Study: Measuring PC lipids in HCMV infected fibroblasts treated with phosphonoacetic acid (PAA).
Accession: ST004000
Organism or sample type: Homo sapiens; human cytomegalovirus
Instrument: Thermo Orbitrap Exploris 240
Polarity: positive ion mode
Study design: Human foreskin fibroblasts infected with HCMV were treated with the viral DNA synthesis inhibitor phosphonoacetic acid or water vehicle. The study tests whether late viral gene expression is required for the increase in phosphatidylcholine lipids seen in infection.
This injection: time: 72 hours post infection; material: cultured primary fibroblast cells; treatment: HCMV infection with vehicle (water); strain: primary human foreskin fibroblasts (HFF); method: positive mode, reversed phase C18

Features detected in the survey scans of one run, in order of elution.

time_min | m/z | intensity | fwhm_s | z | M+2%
14.17 | 467.383 | 7.0e4 | 19 | - | -
14.17 | 298.211 | 6.0e4 | 9 | - | -
14.19 | 806.775 | 4.2e5 | 6 | - | -
14.19 | 1061.019 | 3.7e5 | 6 | 1 | -
14.19 | 890.868 | 1.2e5 | 4 | - | -
14.20 | 1016.958 | 7.3e5 | 8 | 1 | 26
14.20 | 1101.052 | 4.3e5 | 7 | 1 | 34
14.20 | 882.806 | 2.1e5 | 6 | 1 | -
14.20 | 626.282 | 9.5e4 | 17 | - | -
14.20 | 300.072 | 7.9e4 | 85 | - | -
14.20 | 220.206 | 6.5e4 | 14 | - | -
14.20 | 640.663 | 6.3e4 | 6 | - | -
14.22 | 1059.005 | 3.2e5 | 6 | 1 | -
14.22 | 1073.022 | 1.9e5 | 7 | 1 | -
14.22 | 1087.036 | 1.8e5 | 10 | 1 | -
14.22 | 533.403 | 8.1e4 | 16 | - | -
14.22 | 556.255 | 6.5e4 | 21 | - | -
14.24 | 266.223 | 9.8e4 | 7 | - | -
14.24 | 468.005 | 7.6e4 | 11 | - | -
14.25 | 206.190 | 1.1e5 | 31 | - | -
14.25 | 1313.864 | 9.8e4 | 4 | 2 | -
14.25 | 498.243 | 7.9e4 | 14 | - | -
14.25 | 238.103 | 7.7e4 | 34 | - | -
14.27 | 1042.974 | 2.6e5 | 7 | 1 | 44
14.27 | 1315.363 | 2.0e5 | 5 | 2 | -
14.27 | 1127.067 | 1.3e5 | 7 | 1 | -
14.27 | 699.256 | 1.0e5 | 54 | - | -
14.27 | 1085.021 | 9.7e4 | 5 | - | -
14.27 | 520.436 | 7.7e4 | 32 | - | -
14.28 | 468.389 | 6.9e4 | 17 | - | -
14.28 | 304.229 | 6.5e4 | 11 | - | -
14.30 | 794.775 | 2.6e5 | 6 | 1 | -
14.30 | 878.869 | 1.7e5 | 5 | 1 | -
14.30 | 799.730 | 1.6e5 | 5 | - | -
14.30 | 832.791 | 1.4e5 | 6 | 1 | -
14.30 | 824.821 | 9.6e4 | 4 | - | -
14.30 | 611.184 | 9.1e4 | 17 | - | -
14.32 | 533.439 | 1.0e5 | 15 | - | -
14.32 | 707.491 | 8.1e4 | 14 | - | -
14.32 | 240.232 | 6.9e4 | 34 | - | -
14.33 | 685.435 | 9.5e4 | 12 | - | -
14.33 | 544.137 | 8.7e4 | 34 | - | -
14.33 | 1004.957 | 8.5e4 | 6 | - | -
14.33 | 238.167 | 6.4e4 | 16 | - | -
14.35 | 949.935 | 8.2e4 | 4 | - | -
14.36 | 419.316 | 1.0e5 | 92 | - | -
14.36 | 582.862 | 9.0e4 | 67 | - | -
14.36 | 207.185 | 6.8e4 | 17 | - | -
14.38 | 1351.873 | 1.7e5 | 5 | 2 | -
14.38 | 1030.974 | 7.7e4 | 5 | - | -
14.40 | 858.806 | 2.4e5 | 6 | 1 | -
14.40 | 624.847 | 9.2e4 | 59 | - | -
14.40 | 614.483 | 7.4e4 | 27 | - | -
14.41 | 562.446 | 1.1e5 | 113 | - | -
14.45 | 266.223 | 7.1e4 | 27 | - | -
14.46 | 1281.052 | 4.4e5 | 5 | 1 | 48
14.46 | 1351.132 | 1.7e5 | 5 | 1 | -
14.46 | 1077.051 | 1.1e5 | 7 | - | -
14.46 | 1337.115 | 9.8e4 | 4 | - | -
14.48 | 838.837 | 6.4e5 | 5 | 1 | 20
14.48 | 992.957 | 2.4e5 | 6 | 1 | -
14.48 | 1366.149 | 2.2e5 | 4 | - | -
14.48 | 884.822 | 2.0e5 | 4 | 1 | -
14.48 | 1178.008 | 1.6e5 | 4 | - | -
14.48 | 1063.033 | 1.4e5 | 6 | - | -
14.48 | 1323.099 | 1.4e5 | 4 | - | -
14.48 | 610.624 | 8.7e4 | 36 | - | -
14.48 | 485.467 | 8.6e4 | 42 | - | -
14.48 | 1035.005 | 7.9e4 | 4 | - | -
14.48 | 821.190 | 6.9e4 | 7 | - | -
14.48 | 496.420 | 6.7e4 | 26 | - | -
14.49 | 787.730 | 7.1e5 | 6 | 1 | 22
14.49 | 1548.520 | 2.2e5 | 4 | - | -
14.49 | 458.420 | 1.8e5 | 12 | - | -
14.49 | 625.644 | 1.7e5 | 11 | - | -
14.49 | 1390.381 | 1.7e5 | 4 | - | -
14.49 | 1061.021 | 1.6e5 | 6 | 1 | -
14.49 | 1075.036 | 1.3e5 | 6 | 1 | -
14.49 | 803.704 | 1.3e5 | 6 | - | -
14.49 | 695.721 | 1.2e5 | 7 | - | -
14.49 | 1090.055 | 9.5e4 | 7 | - | -
14.49 | 685.435 | 8.1e4 | 61 | - | -
14.49 | 640.662 | 7.9e4 | 15 | - | -
14.49 | 497.381 | 7.7e4 | 23 | - | -
14.51 | 892.884 | 8.0e5 | 6 | 1 | 30
14.51 | 864.853 | 6.3e5 | 6 | 1 | -
14.51 | 813.746 | 5.4e5 | 6 | 1 | 17
14.51 | 878.868 | 4.4e5 | 6 | 1 | 31
14.51 | 1018.973 | 4.3e5 | 6 | 1 | 35
14.51 | 835.805 | 2.5e5 | 10 | 1 | -
14.51 | 1388.881 | 2.0e5 | 5 | - | -
14.51 | 1103.067 | 2.0e5 | 7 | 1 | -
14.51 | 829.720 | 1.3e5 | 4 | - | -
14.51 | 593.598 | 1.1e5 | 61 | - | -
14.51 | 592.457 | 9.4e4 | 76 | - | -
14.51 | 438.379 | 7.1e4 | 48 | - | -
14.51 | 556.442 | 7.0e4 | 51 | - | -
14.51 | 651.866 | 6.1e4 | 11 | - | -
14.53 | 691.405 | 9.8e4 | 7 | - | -
14.53 | 507.423 | 6.9e4 | 13 | - | -
14.53 | 295.190 | 6.6e4 | 9 | - | -
14.54 | 1089.051 | 1.2e5 | 9 | - | -
14.54 | 213.204 | 7.3e4 | 18 | - | -
14.56 | 1044.988 | 3.7e5 | 5 | 1 | 27
14.56 | 1129.083 | 1.5e5 | 5 | - | -
14.56 | 207.186 | 9.1e4 | 25 | - | -
14.56 | 1088.039 | 8.4e4 | 5 | - | -
14.56 | 1115.066 | 6.5e4 | 7 | - | -
14.57 | 431.238 | 8.9e4 | 8 | - | -
14.57 | 561.434 | 7.2e4 | 16 | - | -
14.59 | 834.806 | 2.6e5 | 6 | - | -
14.61 | 1426.392 | 1.8e5 | 4 | 1 | -
14.61 | 1071.005 | 1.7e5 | 6 | 1 | -
14.61 | 876.853 | 1.5e5 | 5 | - | -
14.61 | 614.483 | 9.8e4 | 19 | - | -
14.61 | 211.194 | 9.7e4 | 32 | - | -
14.61 | 918.900 | 9.6e4 | 5 | - | -
14.61 | 1113.052 | 7.7e4 | 6 | - | -
14.61 | 217.107 | 6.0e4 | 12 | - | -
14.62 | 488.872 | 9.6e4 | 124 | - | -
14.62 | 624.236 | 9.3e4 | 41 | - | -
14.62 | 443.219 | 7.4e4 | 5 | - | -
14.62 | 547.418 | 6.1e4 | 11 | - | -
14.64 | 251.164 | 6.4e4 | 15 | - | -
14.64 | 223.181 | 6.1e4 | 6 | - | -
14.65 | 467.383 | 6.4e4 | 12 | - | -
14.65 | 499.436 | 5.9e4 | 4 | - | -
14.69 | 860.822 | 1.6e5 | 6 | 1 | -
14.69 | 835.239 | 9.4e4 | 27 | - | -
14.69 | 582.862 | 6.8e4 | 11 | - | -
14.69 | 209.081 | 6.7e4 | 10 | - | -
14.69 | 800.595 | 6.6e4 | 26 | - | -
14.69 | 468.389 | 6.4e4 | 29 | - | -
14.70 | 1263.188 | 1.7e5 | 5 | 1 | -
14.70 | 822.806 | 1.3e5 | 6 | - | -
14.70 | 864.853 | 9.9e4 | 5 | - | -
14.70 | 596.609 | 9.3e4 | 9 | - | -
14.72 | 1462.900 | 1.7e5 | 6 | 1 | 72
14.72 | 1464.400 | 1.7e5 | 3 | - | -
14.73 | 561.159 | 8.0e4 | 20 | - | -
14.75 | 886.837 | 9.5e4 | 4 | 1 | -
14.75 | 520.436 | 9.5e4 | 35 | - | -
14.75 | 498.243 | 7.7e4 | 20 | - | -
14.75 | 210.185 | 7.3e4 | 13 | - | -
14.75 | 644.495 | 7.2e4 | 7 | - | -
14.75 | 394.346 | 6.9e4 | 27 | - | -
14.77 | 712.486 | 7.1e4 | 17 | - | -
14.77 | 468.005 | 7.1e4 | 15 | - | -
14.78 | 658.510 | 6.9e4 | 11 | - | -
14.78 | 496.420 | 6.4e4 | 14 | - | -
14.80 | 871.648 | 2.1e5 | 6 | - | -
14.80 | 372.319 | 1.3e5 | 8 | - | -
14.80 | 862.647 | 9.8e4 | 15 | - | -
14.80 | 1502.412 | 9.8e4 | 4 | - | -
14.80 | 726.502 | 9.1e4 | 53 | - | -
14.80 | 804.605 | 6.0e4 | 5 | - | -
14.81 | 1499.910 | 1.5e5 | 4 | 1 | -
14.81 | 582.862 | 7.7e4 | 33 | - | -
14.83 | 1500.412 | 1.3e5 | 5 | 2 | -
14.83 | 438.378 | 9.1e4 | 10 | - | -
14.83 | 545.439 | 6.3e4 | 13 | - | -
14.83 | 512.415 | 6.0e4 | 9 | - | -
14.85 | 1047.005 | 1.3e5 | 5 | 1 | -
14.85 | 306.290 | 8.8e4 | 10 | - | -
14.86 | 680.703 | 1.0e5 | 12 | - | -
14.88 | 841.777 | 2.2e5 | 6 | 1 | -
14.88 | 1073.021 | 1.8e5 | 6 | 1 | -
14.88 | 852.854 | 1.4e5 | 7 | - | -
14.88 | 866.869 | 6.2e4 | 4 | - | -
14.89 | 836.822 | 7.4e5 | 6 | 1 | -
14.89 | 878.869 | 4.4e5 | 6 | 1 | 27
14.89 | 920.915 | 4.0e5 | 6 | 1 | -
14.89 | 892.884 | 2.3e5 | 6 | 1 | -
14.89 | 906.900 | 1.7e5 | 5 | 1 | -
14.89 | 467.494 | 9.4e4 | 38 | - | -
14.89 | 695.721 | 9.3e4 | 9 | - | -
14.89 | 467.383 | 7.7e4 | 11 | - | -
14.91 | 1537.420 | 3.2e5 | 4 | 1 | -
14.91 | 1537.919 | 1.7e5 | 4 | 1 | -
14.91 | 468.005 | 6.5e4 | 8 | - | -
14.91 | 237.196 | 6.4e4 | 16 | - | -
14.94 | 531.462 | 8.7e4 | 30 | - | -
14.94 | 1100.040 | 8.2e4 | 4 | - | -
14.94 | 779.557 | 8.0e4 | 7 | - | -
14.94 | 700.254 | 6.7e4 | 12 | - | -
14.94 | 262.152 | 6.5e4 | 28 | - | -
14.96 | 862.837 | 2.2e5 | 6 | 1 | 43
14.96 | 946.932 | 9.9e4 | 4 | - | -
14.96 | 236.173 | 6.5e4 | 8 | - | -
14.98 | 444.405 | 1.0e5 | 16 | - | -
14.98 | 517.446 | 1.0e5 | 51 | - | -
14.98 | 691.405 | 6.8e4 | 26 | - | -
14.99 | 1575.930 | 1.1e5 | 4 | - | -
14.99 | 872.651 | 7.8e4 | 19 | - | -
14.99 | 907.260 | 7.0e4 | 39 | - | -
15.01 | 533.439 | 1.0e5 | 34 | - | -
15.01 | 707.491 | 8.2e4 | 14 | - | -
15.01 | 800.594 | 6.2e4 | 19 | - | -
15.01 | 540.447 | 5.9e4 | 13 | - | -
15.02 | 1573.931 | 1.1e5 | 5 | 2 | -
